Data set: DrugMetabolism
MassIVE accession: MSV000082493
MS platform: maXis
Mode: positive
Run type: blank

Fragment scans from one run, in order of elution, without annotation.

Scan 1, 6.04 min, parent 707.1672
{"ions": [[223.064,2],[225.061,2],[226.012,2],[226.042,3],[285.008,3],[297.083,5],[299.065,4],[301.054,2],[341.011,1],[355.071,8],[356.073,5],[357.072,3],[358.067,3],[361.025,3],[365.144,2],[371.102,3],[372.101,5],[373.100,9],[374.101,3],[375.092,2],[429.095,3],[430.087,2],[431.087,4],[432.092,1],[447.114,4],[448.111,4],[704.214,2],[707.168,100]]}

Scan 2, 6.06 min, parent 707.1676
{"ions": [[219.107,2],[223.061,10],[225.047,3],[298.101,3],[299.079,8],[343.176,2],[355.069,9],[356.073,3],[357.069,8],[358.066,3],[358.116,2],[361.039,3],[371.099,13],[372.104,6],[373.093,6],[374.099,5],[375.082,2],[413.014,3],[430.096,3],[431.094,9],[432.099,3],[505.108,3],[634.907,3],[663.776,3],[692.589,3],[704.562,4],[704.960,3],[707.167,100]]}

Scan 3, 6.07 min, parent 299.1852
{"ions": [[195.125,5],[198.884,6],[203.173,5],[217.882,7],[233.888,7],[239.148,5],[241.862,7],[254.183,5],[256.265,10],[261.224,4],[267.093,5],[275.249,5],[283.174,11],[283.285,4],[288.290,6],[299.187,100]]}

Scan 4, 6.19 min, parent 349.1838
{"ions": [[217.121,6],[221.133,6],[241.113,5],[242.136,5],[250.880,11],[254.147,7],[255.898,6],[289.906,8],[323.098,7],[332.212,5],[336.174,6],[347.131,11],[349.181,100]]}

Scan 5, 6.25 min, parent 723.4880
{"ions": [[117.973,5],[189.166,5],[217.111,4],[305.141,4],[358.133,4],[383.147,6],[439.198,3],[440.214,4],[495.268,18],[496.276,5],[499.268,4],[533.216,3],[551.332,32],[552.331,9],[553.334,4],[583.532,7],[592.732,4],[596.272,4],[607.393,28],[608.403,24],[662.093,4],[663.454,100],[663.648,4],[664.414,8],[664.467,40],[665.471,20],[669.084,4],[685.437,36]]}

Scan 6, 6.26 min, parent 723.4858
{"ions": [[245.155,2],[251.049,5],[439.197,2],[495.270,24],[496.266,5],[497.270,6],[532.189,2],[551.330,25],[552.330,9],[552.391,3],[552.678,2],[605.185,2],[607.279,2],[607.390,34],[608.395,18],[609.407,5],[615.611,3],[623.258,3],[626.601,4],[663.382,5],[663.449,100],[663.534,4],[664.388,3],[664.458,50],[665.462,13],[666.469,2],[685.433,26],[686.440,14]]}

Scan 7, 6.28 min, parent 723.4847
{"ions": [[249.145,1],[307.108,1],[328.078,1],[383.145,6],[384.143,2],[439.208,8],[440.211,5],[495.270,19],[496.270,5],[497.278,1],[551.330,27],[552.333,8],[553.335,3],[565.283,1],[607.392,53],[608.392,23],[609.399,6],[663.453,100],[664.456,53],[664.753,1],[665.460,12],[683.919,1],[685.440,28],[685.511,2],[686.438,10],[687.441,2],[717.342,1]]}

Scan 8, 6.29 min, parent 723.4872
{"ions": [[327.076,1],[383.141,2],[439.206,7],[495.266,9],[496.273,4],[551.328,20],[552.332,7],[553.338,1],[607.392,23],[608.396,12],[609.399,4],[663.355,1],[663.455,100],[664.460,39],[665.462,11],[666.466,2],[685.434,28],[686.440,7]]}

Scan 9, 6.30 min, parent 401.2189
{"ions": [[115.966,9],[184.072,6],[187.096,6],[247.898,7],[299.162,6],[325.216,8],[325.651,8],[338.663,6],[352.678,100],[352.746,6],[352.893,6],[353.179,19],[353.679,20],[354.673,12],[358.002,12],[358.977,6],[359.991,11],[360.193,11],[367.996,17],[368.983,8],[378.003,50],[378.989,6],[386.997,7],[389.006,10],[389.706,9],[390.711,15],[399.249,6],[399.305,8]]}

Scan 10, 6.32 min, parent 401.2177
{"ions": [[275.795,7],[299.152,11],[325.666,9],[326.146,7],[336.987,9],[340.351,9],[352.680,100],[353.180,58],[353.677,66],[354.178,23],[354.670,10],[355.174,11],[358.997,18],[360.187,22],[368.001,13],[370.835,7],[378.001,34],[379.002,24],[379.789,8],[379.954,9],[380.043,8],[380.748,7],[380.829,14],[381.695,8],[387.003,25],[389.707,19],[399.254,15],[399.297,17]]}

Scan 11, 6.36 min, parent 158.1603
{"ions": [[115.963,55],[116.970,52],[117.960,100],[135.985,63]]}

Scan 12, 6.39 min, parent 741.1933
{"ions": [[147.066,10],[167.053,20],[225.041,12],[239.091,21],[281.052,25],[282.050,10],[299.060,100],[300.059,34],[301.059,20],[313.111,10],[341.018,13],[344.981,11],[355.069,31],[359.030,43],[360.028,11],[361.032,9],[370.127,8],[415.033,33],[416.039,9],[417.038,16],[429.088,56],[430.092,31],[431.085,15],[503.106,92],[504.107,37],[505.098,12],[505.130,10],[506.113,10]]}

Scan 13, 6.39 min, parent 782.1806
{"ions": [[124.086,20],[223.055,13],[225.052,13],[226.047,11],[268.009,10],[281.046,23],[286.014,13],[297.079,10],[341.023,10],[355.065,13],[356.064,23],[357.076,15],[360.026,15],[361.024,14],[371.099,20],[372.108,15],[373.085,19],[374.101,27],[429.093,16],[432.088,15],[447.101,12],[447.127,19],[448.136,13],[607.391,14],[663.444,14],[778.235,15],[779.641,11],[782.184,100]]}

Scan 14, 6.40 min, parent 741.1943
{"ions": [[149.044,9],[167.055,6],[207.029,6],[221.089,8],[239.097,22],[281.053,17],[283.048,6],[295.112,5],[299.062,100],[300.064,22],[301.063,16],[341.018,9],[355.068,24],[356.068,17],[357.067,9],[359.029,23],[360.029,10],[361.030,7],[415.033,18],[416.036,9],[417.037,6],[429.089,37],[430.087,15],[431.085,9],[503.106,46],[504.108,27],[505.107,20],[506.100,7]]}

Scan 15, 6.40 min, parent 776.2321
{"ions": [[111.065,8],[167.059,15],[207.032,8],[223.065,18],[224.065,14],[266.994,11],[281.054,11],[285.021,9],[297.080,22],[298.091,11],[299.061,35],[341.020,9],[355.069,69],[356.074,20],[357.069,10],[360.033,9],[371.106,100],[372.107,47],[373.090,22],[429.084,21],[430.089,17],[445.118,20],[446.126,13],[446.156,10],[447.118,15],[504.113,13],[520.148,9],[776.229,9]]}

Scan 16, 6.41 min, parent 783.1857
{"ions": [[124.084,22],[125.081,9],[176.998,5],[223.054,6],[225.142,6],[239.109,5],[287.006,6],[299.061,8],[357.069,10],[360.072,8],[371.072,6],[371.099,6],[373.099,10],[396.175,5],[446.119,8],[447.143,5],[506.098,6],[543.723,6],[621.090,5],[663.447,13],[664.449,14],[664.485,6],[760.088,7],[781.073,9],[781.187,100],[781.433,5],[781.510,6],[783.188,57]]}

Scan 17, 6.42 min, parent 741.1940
{"ions": [[167.055,9],[207.029,10],[221.090,8],[225.041,19],[239.097,23],[281.051,57],[282.052,10],[295.104,14],[299.062,100],[300.067,42],[301.056,27],[341.019,18],[355.070,50],[356.069,9],[357.065,10],[359.031,34],[360.028,16],[371.110,11],[415.037,32],[416.042,19],[417.037,10],[429.085,50],[430.088,16],[431.083,34],[432.085,9],[503.108,70],[504.113,30],[505.109,28]]}

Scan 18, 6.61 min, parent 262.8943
{"ions": [[135.924,1],[178.119,2],[193.885,2],[193.987,2],[196.857,2],[203.136,2],[204.144,2],[210.859,2],[210.886,2],[215.891,3],[217.091,2],[218.882,3],[219.898,2],[220.858,3],[233.898,6],[236.904,2],[237.890,2],[238.882,3],[238.907,2],[243.890,4],[250.893,2],[251.903,2],[252.922,3],[253.903,2],[259.122,3],[261.132,100]]}

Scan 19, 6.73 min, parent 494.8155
{"ions": [[170.974,11],[248.021,8],[251.812,8],[268.298,9],[300.825,12],[316.796,23],[318.788,20],[328.825,9],[329.190,12],[334.811,12],[336.800,17],[337.096,8],[363.788,16],[379.781,14],[381.800,22],[382.814,10],[397.798,8],[408.788,16],[415.811,11],[426.810,25],[444.823,14],[471.789,35],[475.402,20],[487.814,17],[489.802,100],[490.807,13],[493.239,13],[493.306,10]]}

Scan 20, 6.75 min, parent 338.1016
{"ions": [[114.976,56],[115.112,69],[139.121,72],[159.102,81],[176.076,81],[181.201,59],[190.906,91],[212.205,59],[215.070,75],[220.096,56],[243.119,66],[253.138,69],[261.266,100],[277.201,59],[295.860,53],[301.229,63],[315.022,59],[316.919,72],[321.315,72]]}

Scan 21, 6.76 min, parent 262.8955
{"ions": [[115.954,2],[125.088,2],[134.998,3],[150.959,2],[156.986,2],[192.112,2],[193.881,2],[210.883,2],[212.882,2],[219.133,2],[221.071,2],[221.869,2],[222.110,2],[227.115,2],[230.865,3],[233.902,5],[234.880,2],[235.887,2],[242.005,2],[243.900,2],[244.884,2],[245.891,6],[251.913,3],[253.914,2],[256.895,2],[261.131,100],[261.186,3],[262.896,3]]}

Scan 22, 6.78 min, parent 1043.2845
{"ions": [[223.064,8],[239.091,16],[285.010,15],[299.064,21],[300.065,17],[355.069,55],[356.071,18],[357.064,9],[359.029,17],[360.029,9],[371.102,100],[372.102,30],[373.101,22],[374.100,9],[429.088,71],[430.085,22],[431.087,17],[445.123,46],[446.120,33],[447.126,16],[503.111,25],[504.109,30],[505.106,9],[519.147,10],[963.250,10],[964.256,8],[1023.282,13],[1025.289,15]]}

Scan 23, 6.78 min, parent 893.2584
{"ions": [[219.134,8],[223.060,8],[266.992,7],[281.051,23],[283.037,8],[297.083,7],[299.058,7],[299.089,8],[337.120,7],[341.024,8],[355.073,100],[356.072,42],[357.065,24],[359.035,17],[371.098,71],[372.107,14],[373.098,18],[429.090,15],[430.082,16],[445.120,13],[446.119,18],[447.124,9],[503.081,13],[504.104,9],[549.011,7],[808.985,8],[816.222,7],[818.226,7]]}

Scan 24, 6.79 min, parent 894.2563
{"ions": [[149.044,8],[223.064,16],[239.096,19],[281.055,19],[285.008,10],[297.079,12],[299.061,32],[341.021,13],[355.069,100],[356.068,29],[357.067,22],[358.074,15],[359.029,14],[371.104,64],[372.104,26],[373.097,20],[415.042,11],[429.092,25],[430.093,22],[445.122,40],[446.124,18],[447.124,17],[503.111,22],[504.106,8],[519.142,9],[577.130,11],[578.126,11],[815.202,11]]}

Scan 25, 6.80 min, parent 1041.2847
{"ions": [[223.060,18],[239.094,26],[281.054,29],[285.006,14],[299.059,44],[355.069,88],[356.072,31],[357.065,21],[359.031,12],[371.101,100],[372.078,13],[372.107,24],[373.096,16],[415.038,16],[429.088,72],[430.089,41],[431.079,16],[445.122,54],[446.116,27],[490.043,11],[503.111,52],[504.115,27],[505.102,20],[519.133,12],[964.242,12],[965.253,13],[1023.285,12],[1024.287,16]]}

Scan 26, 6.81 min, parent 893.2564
{"ions": [[167.052,12],[223.062,15],[225.044,12],[239.094,18],[281.053,15],[285.013,10],[297.077,17],[299.061,29],[300.061,10],[341.010,12],[355.071,100],[356.070,44],[357.073,27],[359.029,17],[371.101,91],[372.100,23],[373.097,15],[429.087,44],[430.092,12],[445.118,48],[446.123,30],[447.115,12],[503.107,22],[505.104,9],[577.127,15],[578.136,9],[815.209,14],[875.246,10]]}

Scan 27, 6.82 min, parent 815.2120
{"ions": [[207.031,8],[221.088,12],[225.043,15],[226.048,12],[239.094,16],[240.092,9],[241.095,8],[281.047,22],[286.004,20],[299.062,32],[300.053,11],[355.069,100],[356.011,8],[356.067,36],[357.072,22],[359.008,15],[361.022,9],[400.989,10],[415.038,19],[423.004,8],[429.085,15],[430.081,13],[503.112,13],[504.115,10],[628.056,8],[767.053,9],[793.057,8],[801.797,8]]}

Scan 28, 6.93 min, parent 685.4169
{"ions": [[180.074,9],[295.113,8],[337.093,8],[337.117,11],[365.132,9],[401.131,24],[433.287,7],[457.200,9],[476.778,11],[513.262,28],[514.256,9],[531.704,8],[569.320,33],[570.331,21],[571.323,14],[591.319,7],[595.955,7],[621.748,10],[625.195,7],[625.378,100],[625.460,7],[626.380,23],[627.418,12],[627.468,9],[644.949,9],[647.355,9],[649.355,8],[665.666,8]]}

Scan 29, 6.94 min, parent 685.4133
{"ions": [[257.052,4],[289.892,5],[293.031,4],[317.071,4],[337.097,5],[355.188,4],[370.246,4],[401.130,8],[402.134,4],[430.098,5],[446.115,4],[457.197,9],[509.443,4],[513.253,27],[514.255,4],[561.836,5],[563.024,4],[569.319,23],[570.320,5],[606.154,5],[623.482,5],[625.329,6],[625.381,100],[625.461,6],[626.383,26],[627.395,4],[647.356,10],[665.474,4]]}

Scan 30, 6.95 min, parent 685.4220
{"ions": [[173.077,6],[190.900,13],[213.118,9],[225.045,8],[337.102,19],[337.121,21],[345.072,6],[387.151,7],[457.207,15],[458.171,6],[513.248,19],[514.255,8],[515.262,8],[519.077,6],[526.892,6],[538.774,8],[569.313,16],[570.326,16],[600.944,6],[608.411,8],[625.297,9],[625.382,100],[626.390,44],[627.412,11],[628.344,6],[628.401,8],[648.353,6],[663.042,7]]}

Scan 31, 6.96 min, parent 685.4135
{"ions": [[90.976,9],[115.966,17],[217.108,12],[237.230,9],[270.918,7],[276.092,7],[298.158,11],[332.855,8],[337.103,8],[401.126,12],[457.197,12],[472.887,9],[505.985,9],[513.258,45],[514.260,12],[550.849,9],[569.318,81],[570.321,30],[576.631,11],[609.253,8],[616.522,12],[616.948,9],[618.073,8],[625.382,100],[626.386,59],[627.401,19],[661.018,8],[682.443,8]]}

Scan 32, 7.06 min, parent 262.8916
{"ions": [[108.074,2],[116.959,2],[125.085,1],[139.987,1],[159.971,1],[162.056,1],[203.068,2],[205.084,2],[215.886,1],[216.877,2],[220.874,4],[223.085,1],[227.118,1],[230.870,1],[233.900,5],[234.896,3],[235.886,1],[238.878,5],[240.996,1],[243.882,2],[245.880,2],[249.891,1],[251.909,2],[254.908,1],[256.894,3],[261.130,100],[262.893,2]]}

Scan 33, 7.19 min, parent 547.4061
{"ions": [[85.097,7],[97.062,7],[113.132,13],[117.956,16],[136.051,8],[149.134,6],[180.972,8],[193.009,28],[237.019,8],[295.278,9],[305.141,100],[306.141,20],[321.123,6],[323.145,13],[333.080,6],[337.115,8],[360.187,6],[408.983,6],[443.029,8],[485.773,7],[486.940,9],[497.951,6],[525.413,7],[528.297,7],[536.440,6],[542.980,6],[545.200,10],[545.312,8]]}

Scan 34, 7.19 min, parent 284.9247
{"ions": [[89.055,8],[116.972,8],[178.110,5],[190.973,6],[192.872,6],[210.882,16],[215.888,14],[216.890,5],[220.872,20],[230.861,10],[232.865,6],[233.898,35],[235.897,8],[238.878,10],[240.870,6],[243.886,28],[245.893,13],[251.910,15],[253.912,11],[261.854,6],[261.895,100],[262.902,22],[263.890,29],[269.914,5],[279.904,41],[280.900,16],[281.903,32],[282.899,5]]}

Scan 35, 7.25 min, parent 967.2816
{"ions": [[223.072,10],[239.091,12],[298.089,10],[299.063,26],[341.022,14],[355.068,100],[356.073,17],[357.072,31],[359.030,24],[360.035,29],[361.023,19],[371.100,62],[372.103,9],[429.092,58],[430.097,19],[445.123,32],[446.122,34],[503.099,9],[504.108,19],[519.125,8],[520.148,12],[889.230,13],[890.234,17],[892.258,15],[944.226,9],[950.241,10],[951.269,9],[952.286,10]]}

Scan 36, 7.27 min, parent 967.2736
{"ions": [[223.063,20],[225.042,14],[239.094,18],[240.094,13],[266.998,10],[281.054,13],[297.083,18],[298.077,17],[299.060,40],[355.072,89],[356.072,35],[359.024,17],[371.103,100],[372.100,40],[373.087,18],[415.036,14],[429.091,88],[430.087,39],[445.122,53],[446.122,32],[447.124,27],[503.108,10],[519.141,28],[889.234,15],[892.224,11],[949.288,13],[950.259,14],[952.274,10]]}

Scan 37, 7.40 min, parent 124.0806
{"ions": [[83.057,2],[101.946,1],[102.953,1],[111.943,1],[115.960,3],[116.972,1],[124.084,100]]}

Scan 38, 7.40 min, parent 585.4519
{"ions": [[124.084,10],[143.970,9],[147.021,9],[184.879,7],[190.896,10],[191.910,8],[207.026,7],[209.114,8],[213.035,12],[260.914,8],[280.269,7],[283.164,10],[287.858,10],[337.107,8],[337.197,9],[339.974,10],[341.939,7],[373.963,7],[395.223,11],[401.049,7],[421.122,7],[438.854,8],[489.435,7],[520.716,11],[532.002,13],[558.023,11],[563.004,9],[585.454,100]]}

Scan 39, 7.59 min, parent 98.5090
{"ions": [[77.995,10],[86.005,11],[87.000,100],[88.000,21],[89.930,6],[90.942,16],[96.006,43],[97.008,24]]}
